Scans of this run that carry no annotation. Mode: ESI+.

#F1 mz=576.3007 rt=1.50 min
tall [over 20%]: 217.1194	235.1201	266.1262	314.1720	363.1780	576.3001
medium [5 to 20%]: 70.0641	110.0713	155.0933	315.1563

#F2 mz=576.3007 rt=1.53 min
tall [over 20%]: 217.1195	266.1259	314.1722	363.1784	576.3002
medium [5 to 20%]: 70.0640	110.0715	235.1202	315.1579	315.1734

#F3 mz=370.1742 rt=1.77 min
tall [over 20%]: 174.0535
medium [5 to 20%]: 70.0635	86.0964	110.0712	129.1017	175.0565	219.1106

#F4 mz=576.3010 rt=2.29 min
tall [over 20%]: 217.1202	314.1727	576.3010
medium [5 to 20%]: 70.0640	110.0716	235.1195	266.1257	315.1553	315.1746	363.1784

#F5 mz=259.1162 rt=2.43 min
tall [over 20%]: 259.1168
medium [5 to 20%]: 70.0642	84.0806	86.0961	110.0719	120.0811
short [up to 5%]: 129.1020

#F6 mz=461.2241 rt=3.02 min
tall [over 20%]: 229.1564	251.0838
medium [5 to 20%]: 70.0641	86.0962	110.0718	157.0984	181.0983	232.0643	252.0869
short [up to 5%]: 230.1584

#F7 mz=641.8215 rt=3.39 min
tall [over 20%]: 217.1194	314.1720	641.8201
medium [5 to 20%]: 70.0643	235.1203	269.1080	315.1754	363.1794	380.1728	397.1669

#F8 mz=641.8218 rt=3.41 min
tall [over 20%]: 217.1197	314.1724	641.8206
medium [5 to 20%]: 70.0643	235.1199	269.1080	315.1753	363.1784	380.1724	397.1670

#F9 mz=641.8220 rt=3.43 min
tall [over 20%]: 217.1193	314.1720	641.8201
medium [5 to 20%]: 70.0641	235.1208	269.1076	315.1751	363.1787	380.1716	397.1663

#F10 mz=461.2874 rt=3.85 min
tall [over 20%]: 70.0643	110.0716	229.1561
medium [5 to 20%]: 157.0981	178.1356	205.1017	223.1566	230.1593	251.1514	461.2866

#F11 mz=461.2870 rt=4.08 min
tall [over 20%]: 70.0645	110.0718	223.1567	229.1562	251.1516	461.2876
medium [5 to 20%]: 157.0982	178.1353	205.1020	230.1592

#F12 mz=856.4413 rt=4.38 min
tall [over 20%]: 284.1259	369.2145	397.2096	856.4394
medium [5 to 20%]: 155.0829	186.1251	285.1288	398.2136	496.2773	643.3295

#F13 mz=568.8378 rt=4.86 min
tall [over 20%]: 230.1154	568.8375
medium [5 to 20%]: 70.0645	129.1033	133.0617	213.0882	226.1205	231.1184	339.2047	468.2468

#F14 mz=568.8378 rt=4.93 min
tall [over 20%]: 230.1154	568.8380
medium [5 to 20%]: 70.0646	129.1032	213.0890	226.1207	231.1183	339.2049	468.2468
short [up to 5%]: 133.0620

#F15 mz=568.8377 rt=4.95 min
tall [over 20%]: 230.1151	568.8373
medium [5 to 20%]: 70.0645	129.1033	213.0887	226.1204	231.1179	339.2043	468.2462
short [up to 5%]: 133.0619

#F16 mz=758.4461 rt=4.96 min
tall [over 20%]: 227.1046	230.1153	344.1830	568.8367
medium [5 to 20%]: 217.1356	245.1295	268.1676	345.1859	569.3383	588.3025

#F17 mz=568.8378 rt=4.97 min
tall [over 20%]: 230.1151	568.8369
medium [5 to 20%]: 70.0644	129.1031	213.0885	226.1204	231.1181	339.2042	468.2459
short [up to 5%]: 133.0620

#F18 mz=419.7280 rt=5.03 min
tall [over 20%]: 70.0643	155.0825	230.1147
medium [5 to 20%]: 183.1505	213.0883	217.1350	231.1177	245.1299	337.2245	365.2188

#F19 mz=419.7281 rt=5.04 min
tall [over 20%]: 70.0643	155.0825	230.1148
medium [5 to 20%]: 183.1503	213.0883	217.1348	231.1178	245.1298	337.2242	365.2188

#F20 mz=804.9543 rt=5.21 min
tall [over 20%]: 229.1567	530.2979	531.3012
medium [5 to 20%]: 155.0830	230.1604	302.1524	308.1996	376.2254	527.2844	532.3051

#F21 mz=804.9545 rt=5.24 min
tall [over 20%]: 229.1563	530.2974	531.3008
medium [5 to 20%]: 155.0826	230.1597	302.1520	376.2250	532.3062
short [up to 5%]: 527.2828	638.3495

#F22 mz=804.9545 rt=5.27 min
tall [over 20%]: 229.1565	530.2979	531.3008
medium [5 to 20%]: 155.0828	230.1599	302.1520	376.2253	532.3054
short [up to 5%]: 308.1985	527.2817

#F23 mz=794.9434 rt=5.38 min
tall [over 20%]: 229.1562	530.2968	531.2998
medium [5 to 20%]: 155.0829	230.1595	302.1514	376.2241
short [up to 5%]: 127.0877	399.2038	532.3035

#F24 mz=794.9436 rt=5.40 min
tall [over 20%]: 229.1566	530.2979	531.3009
medium [5 to 20%]: 155.0829	230.1596	302.1516	376.2252
short [up to 5%]: 127.0878	399.2039	532.3036

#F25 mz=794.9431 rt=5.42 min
tall [over 20%]: 229.1565	530.2975
medium [5 to 20%]: 155.0830	230.1597	302.1523	376.2249	531.3009
short [up to 5%]: 127.0878	399.2051	532.3038

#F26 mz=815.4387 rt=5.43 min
tall [over 20%]: 229.1563	530.2969	531.3010
medium [5 to 20%]: 155.0827	230.1595	302.1515	365.2211	376.2239	594.3250
short [up to 5%]: 245.1312

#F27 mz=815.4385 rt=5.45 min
tall [over 20%]: 229.1564	530.2978	531.3004
medium [5 to 20%]: 155.0831	230.1591	302.1523	337.2246	365.2195	376.2246	594.3249

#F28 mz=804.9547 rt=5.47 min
tall [over 20%]: 229.1572	530.2993	531.3028
medium [5 to 20%]: 155.0834	230.1606	302.1530	376.2258	532.3050
short [up to 5%]: 127.0879	308.1996

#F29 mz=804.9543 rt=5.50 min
tall [over 20%]: 229.1571	530.2992	531.3019
medium [5 to 20%]: 155.0833	230.1605	302.1524	376.2261	532.3055
short [up to 5%]: 127.0881	638.3510

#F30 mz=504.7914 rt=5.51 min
tall [over 20%]: 70.0647	230.1152
medium [5 to 20%]: 213.0891	226.1212	231.1184	339.2044	468.2474	504.7902
short [up to 5%]: 72.0805	229.1572

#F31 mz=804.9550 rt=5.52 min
tall [over 20%]: 229.1569	530.2981	531.3008
medium [5 to 20%]: 155.0829	230.1595	302.1517	376.2246	532.3030
short [up to 5%]: 127.0878	308.1984

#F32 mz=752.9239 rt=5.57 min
tall [over 20%]: 215.1402	227.1041	344.1825	751.3666
medium [5 to 20%]: 217.1345	229.1563	245.1302	588.3008	653.3613	752.9169

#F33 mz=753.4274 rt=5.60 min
tall [over 20%]: 227.1041	344.1826
medium [5 to 20%]: 70.0645	215.1408	217.1354	245.1299	268.1670	491.2510	588.3026	753.4303

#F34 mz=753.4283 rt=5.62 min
tall [over 20%]: 344.1833
medium [5 to 20%]: 70.0645	215.1411	217.1357	227.1050	245.1300	268.1678	588.3038	653.3618	753.4316

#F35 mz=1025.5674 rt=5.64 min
tall [over 20%]: 583.3241	827.4285	1025.5649
medium [5 to 20%]: 245.1155	342.1830	355.1633	455.2669	584.3270	781.4588	828.4320

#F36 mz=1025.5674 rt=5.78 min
tall [over 20%]: 583.3248	827.4291	1025.5669
medium [5 to 20%]: 245.1166	342.1832	355.1630	455.2671	584.3281	781.4614	828.4333

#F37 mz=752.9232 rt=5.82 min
tall [over 20%]: 215.1409	340.1632	453.2467	653.3613	654.3633	752.9213
medium [5 to 20%]: 216.1442	226.1209	316.1887	638.3506

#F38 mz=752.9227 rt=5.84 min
tall [over 20%]: 215.1410	340.1633	453.2464	653.3607	654.3643	752.9207
medium [5 to 20%]: 70.0645	226.1205	316.1888	638.3507

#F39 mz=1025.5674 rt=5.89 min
tall [over 20%]: 455.2661	583.3240	827.4291	828.4324	1025.5668
medium [5 to 20%]: 245.1158	342.1827	584.3270	682.3922	781.4601

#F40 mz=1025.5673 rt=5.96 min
tall [over 20%]: 455.2673	583.3256	827.4304	828.4335	1025.5668
medium [5 to 20%]: 245.1162	342.1837	472.2941	584.3284	781.4619

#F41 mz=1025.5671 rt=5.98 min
tall [over 20%]: 455.2666	583.3249	827.4291	1025.5653
medium [5 to 20%]: 245.1164	342.1835	472.2927	584.3281	781.4611	828.4321

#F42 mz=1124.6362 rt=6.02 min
tall [over 20%]: 583.3247	926.4979	1122.5587	1124.6349
medium [5 to 20%]: 342.1832	344.1842	455.2671	584.3264	781.4603	927.5013

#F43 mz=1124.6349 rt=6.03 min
tall [over 20%]: 583.3251	926.4988	1122.5594	1124.6351
medium [5 to 20%]: 342.1842	344.1845	455.2672	584.3281	781.4598	927.5009

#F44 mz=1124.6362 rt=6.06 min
tall [over 20%]: 583.3245	926.4972	1124.6351
medium [5 to 20%]: 342.1832	344.1836	455.2666	584.3287	781.4592	927.5006	1122.5590

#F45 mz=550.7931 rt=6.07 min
tall [over 20%]: 70.0645	230.1151
medium [5 to 20%]: 136.0769	183.1508	229.1564	235.1457	263.1407	337.2249	419.7273	550.7924

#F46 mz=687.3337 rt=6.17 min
tall [over 20%]: 70.0646	229.1571	440.2523	687.3333
medium [5 to 20%]: 110.0720	212.1052	217.0839	230.1601	244.1316	288.1216

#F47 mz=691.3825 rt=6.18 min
tall [over 20%]: 229.1568	244.1314	691.3809
medium [5 to 20%]: 70.0648	147.0787	185.0937	217.1359	226.1570	233.0979	245.1327

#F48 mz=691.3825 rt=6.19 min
tall [over 20%]: 229.1566	244.1313	691.3810
medium [5 to 20%]: 70.0648	147.0779	185.0934	217.1352	226.1570	233.0981	245.1321

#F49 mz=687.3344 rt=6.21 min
tall [over 20%]: 70.0649	229.1569	440.2521	687.3323
medium [5 to 20%]: 212.1051	217.0841	230.1603	244.1317	288.1216	534.2210

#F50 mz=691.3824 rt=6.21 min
tall [over 20%]: 244.1314	691.3809
medium [5 to 20%]: 70.0647	147.0781	185.0936	217.1358	226.1573	229.1572	233.0976	245.1331

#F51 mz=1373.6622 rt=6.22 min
tall [over 20%]: 1373.6591
medium [5 to 20%]: 440.2529	934.4128
short [up to 5%]: 229.1561	441.2540	553.3344	916.4047	935.4161	1145.5096	1146.5144

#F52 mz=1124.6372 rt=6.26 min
tall [over 20%]: 583.3245	781.4608	926.4968	927.4993	1124.6331
medium [5 to 20%]: 342.1830	344.1837	455.2664	584.3277	782.4627

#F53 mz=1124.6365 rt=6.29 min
tall [over 20%]: 583.3241	926.4968	1124.6333
medium [5 to 20%]: 342.1829	344.1832	455.2665	584.3271	781.4603	782.4635	927.4998

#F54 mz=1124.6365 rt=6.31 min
tall [over 20%]: 583.3251	926.4980	927.5004	1124.6346
medium [5 to 20%]: 342.1838	344.1844	455.2669	584.3279	781.4612	782.4641

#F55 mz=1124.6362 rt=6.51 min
tall [over 20%]: 583.3235	781.4597	926.4966	927.4993	1124.6339
medium [5 to 20%]: 342.1826	344.1832	455.2660	584.3266	782.4626

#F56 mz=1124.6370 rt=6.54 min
tall [over 20%]: 583.3235	781.4596	926.4962	927.4990	1124.6346
medium [5 to 20%]: 342.1826	344.1827	455.2654	584.3265	782.4627

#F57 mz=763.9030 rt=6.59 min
tall [over 20%]: 244.1304	763.8966
medium [5 to 20%]: 70.0647	147.0777	217.1336	229.1560	245.1323	263.1405	337.2253	365.2187

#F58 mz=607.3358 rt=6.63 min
tall [over 20%]: 70.0647	230.1155
medium [5 to 20%]: 136.0777	183.1512	185.1670	213.0887	213.1611	231.1183	337.2254	607.3344

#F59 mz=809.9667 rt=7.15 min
tall [over 20%]: 263.1412	360.1942	361.1979	809.9626
medium [5 to 20%]: 70.0649	215.1412	229.1565
short [up to 5%]: 200.1408	211.1472	244.1316

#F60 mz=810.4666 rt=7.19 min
tall [over 20%]: 263.1413	360.1933	361.1968	810.4630
medium [5 to 20%]: 70.0646	229.1568	383.2303
short [up to 5%]: 200.1429	215.1418	459.2621

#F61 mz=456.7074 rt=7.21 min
tall [over 20%]: 70.0649	199.0268	227.0222	244.1313	261.0099
medium [5 to 20%]: 147.0781	169.1359	262.0128	263.0063	440.2529

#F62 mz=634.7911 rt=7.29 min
tall [over 20%]: 230.1156
medium [5 to 20%]: 70.0647	213.0891	226.1203	231.1191	261.0094	328.9964	634.7894
short [up to 5%]: 86.0968	468.2490

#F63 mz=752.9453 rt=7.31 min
tall [over 20%]: 263.1413	360.1945	361.1972
medium [5 to 20%]: 70.0650	116.0725	183.1505	211.1473	229.1575	244.1317	752.9424

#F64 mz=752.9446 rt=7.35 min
tall [over 20%]: 263.1416	360.1933	361.1956	752.9406
medium [5 to 20%]: 70.0645	211.1463	229.1573	244.1314	264.1425
short [up to 5%]: 72.0804

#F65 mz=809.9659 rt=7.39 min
tall [over 20%]: 263.1415	360.1937	361.1971
medium [5 to 20%]: 70.0648	229.1571	809.9617
short [up to 5%]: 200.1416	215.1419	264.1454	807.4359

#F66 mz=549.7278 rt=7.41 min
tall [over 20%]: 70.0646	230.1153	261.0092
medium [5 to 20%]: 155.0832	183.1514	213.0890	217.1358	229.1573	231.1184	337.2252

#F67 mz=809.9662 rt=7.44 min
tall [over 20%]: 263.1408	360.1929	361.1965	809.9614
medium [5 to 20%]: 70.0648	229.1560	261.0096	286.1779	807.4417	808.3013

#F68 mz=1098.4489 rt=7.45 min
tall [over 20%]: 261.0090	330.0667	365.2196	594.3246	838.4435	1098.4436
medium [5 to 20%]: 230.1154	337.2249	595.3278	609.3394

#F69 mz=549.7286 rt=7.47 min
tall [over 20%]: 70.0647	230.1156	261.0097
medium [5 to 20%]: 155.0839	183.1509	213.0897	217.1362	231.1182	245.1308	337.2258

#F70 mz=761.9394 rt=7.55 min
tall [over 20%]: 70.0642	229.1560	244.1306	245.1158	383.2299	761.9337
medium [5 to 20%]: 321.1573	325.1869	658.3765	733.4603

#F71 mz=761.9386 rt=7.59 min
tall [over 20%]: 229.1569	244.1320	245.1194	383.2310	761.9345
medium [5 to 20%]: 70.0650	147.0783	169.1345	197.1307	760.4157

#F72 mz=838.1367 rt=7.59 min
tall [over 20%]: 245.1155	838.1320
medium [5 to 20%]: 70.0646	229.1574	246.1190	342.1832	453.2476	455.2656	583.3236	653.3597

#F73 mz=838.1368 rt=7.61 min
tall [over 20%]: 245.1153	838.1334
medium [5 to 20%]: 70.0649	246.1187	340.1636	342.1842	453.2467	455.2654	583.3255	653.3619

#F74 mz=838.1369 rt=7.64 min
tall [over 20%]: 245.1148	838.1324
medium [5 to 20%]: 70.0646	246.1186	340.1627	342.1825	453.2479	583.3247	653.3616	827.4284

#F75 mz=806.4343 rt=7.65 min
tall [over 20%]: 230.1156	806.4293
medium [5 to 20%]: 70.0645	183.1510	229.1571	231.1181	245.1235	337.2238	594.3252	611.3552

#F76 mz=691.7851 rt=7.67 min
tall [over 20%]: 245.1150	261.0090	691.7818
medium [5 to 20%]: 70.0649	199.0271	227.0214	229.1556	230.1146	262.0120	263.0049

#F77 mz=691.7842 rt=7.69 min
tall [over 20%]: 245.1163	261.0094	691.7825
medium [5 to 20%]: 70.0645	199.0269	215.1411	227.0216	229.1573	262.0125	263.0058

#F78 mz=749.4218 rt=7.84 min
tall [over 20%]: 229.1569	261.0090
medium [5 to 20%]: 70.0649	211.1463	230.1596	235.1461	245.1155	263.1401	747.3848
short [up to 5%]: 200.1410

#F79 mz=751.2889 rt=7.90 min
tall [over 20%]: 229.1563	261.0088	751.2832
medium [5 to 20%]: 70.0644	199.0259	227.0212	230.1591	235.1455	262.0119	263.0054

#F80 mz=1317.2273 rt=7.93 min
tall [over 20%]: 1317.2191
medium [5 to 20%]: 344.1838	1306.2289
short [up to 5%]: 653.3616	1305.7290	1306.7245

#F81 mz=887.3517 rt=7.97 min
tall [over 20%]: 229.1568	261.0092	286.1783	383.2304	887.3478
medium [5 to 20%]: 217.1358	245.1299	262.0124	330.0667	384.2339

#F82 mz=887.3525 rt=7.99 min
tall [over 20%]: 229.1567	261.0091	286.1783	383.2303	887.3478
medium [5 to 20%]: 217.1354	245.1304	262.0122	330.0668	384.2333

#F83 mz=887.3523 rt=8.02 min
tall [over 20%]: 229.1566	245.1300	261.0090	286.1779	383.2305	887.3474
medium [5 to 20%]: 217.1356	262.0121	330.0670	384.2337

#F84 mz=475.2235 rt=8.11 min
tall [over 20%]: 70.0646	110.0725	199.0260	223.1572	227.0214	229.1563	251.1518	261.0091
medium [5 to 20%]: 230.1601	263.0040

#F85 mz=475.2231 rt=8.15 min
tall [over 20%]: 70.0646	110.0720	199.0265	223.1573	227.0213	229.1564	251.1521	261.0088
medium [5 to 20%]: 262.0120	263.0055

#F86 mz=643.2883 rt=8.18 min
tall [over 20%]: 245.1148	261.0089
medium [5 to 20%]: 70.0644	227.0207	246.1181	263.0053	342.1820	455.2664	643.2840
short [up to 5%]: 262.0118

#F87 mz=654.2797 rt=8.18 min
tall [over 20%]: 261.0088	654.2760
medium [5 to 20%]: 70.0644	199.0263	227.0219	229.1563	244.1313	245.9860	262.0113	263.0059

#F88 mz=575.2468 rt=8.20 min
tall [over 20%]: 70.0644	229.1562	261.0089	383.2303
medium [5 to 20%]: 199.0265	227.0211	245.1301	262.0108	263.0057	575.2449

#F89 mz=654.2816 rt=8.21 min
tall [over 20%]: 227.0215	261.0090	654.2745
medium [5 to 20%]: 70.0646	199.0263	229.1560	244.1317	245.9872	262.0111	263.0050

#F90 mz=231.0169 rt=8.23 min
tall [over 20%]: 231.0162
medium [5 to 20%]: 139.0223	144.0452	155.0163	156.0254	183.0129	200.9696	201.0055	229.0001

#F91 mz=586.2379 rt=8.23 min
tall [over 20%]: 261.0093
medium [5 to 20%]: 199.0263	211.9971	227.0218	245.9850	262.0116	263.0062	586.2343
short [up to 5%]: 70.0649	229.1572

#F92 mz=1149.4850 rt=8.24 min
tall [over 20%]: 261.0089	383.2297	627.3492	1149.4797
medium [5 to 20%]: 229.1570	245.1303	263.1415	360.1929	384.2336	628.3541

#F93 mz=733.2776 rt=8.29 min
tall [over 20%]: 217.1356	229.1565	261.0094	733.2747
medium [5 to 20%]: 70.0647	199.0267	227.0215	230.1604	245.1305	262.0119

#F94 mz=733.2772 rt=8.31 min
tall [over 20%]: 217.1358	229.1570	261.0095	733.2751
medium [5 to 20%]: 70.0648	199.0268	227.0217	230.1600	245.1303	262.0123

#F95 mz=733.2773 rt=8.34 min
tall [over 20%]: 217.1352	229.1568	261.0095	733.2746
medium [5 to 20%]: 70.0648	199.0269	227.0219	230.1601	245.1304	262.0127

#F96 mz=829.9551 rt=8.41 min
tall [over 20%]: 155.0833	229.1559	344.1834	829.9517
medium [5 to 20%]: 70.0640	183.1501	211.1455	227.1048	245.1174	310.2148

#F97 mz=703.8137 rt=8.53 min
tall [over 20%]: 261.0088	703.8090
medium [5 to 20%]: 199.0260	227.0217	229.1571	262.0117	263.0047	376.0676	447.1408
short [up to 5%]: 70.0645

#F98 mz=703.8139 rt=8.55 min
tall [over 20%]: 261.0086	703.8102
medium [5 to 20%]: 199.0263	227.0210	229.1564	262.0124	263.0059	376.0682	447.1399
short [up to 5%]: 245.9854

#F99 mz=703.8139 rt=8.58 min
tall [over 20%]: 261.0092	703.8108
medium [5 to 20%]: 70.0648	199.0265	227.0207	229.1563	262.0114	263.0046	376.0681	447.1414

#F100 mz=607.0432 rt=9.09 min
tall [over 20%]: 282.9908	315.0171
medium [5 to 20%]: 316.0204	317.0135
short [up to 5%]: 72.0798	89.1075	229.1567	283.9948	284.9879	333.0295

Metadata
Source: Burkholderia
Acquired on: impact
Medium: LB
Strain: Burkholderia cenocepacia J2315
Extract: solid-phase extraction
Time: 24 h
Data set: Burkholderia trimethoprim LB
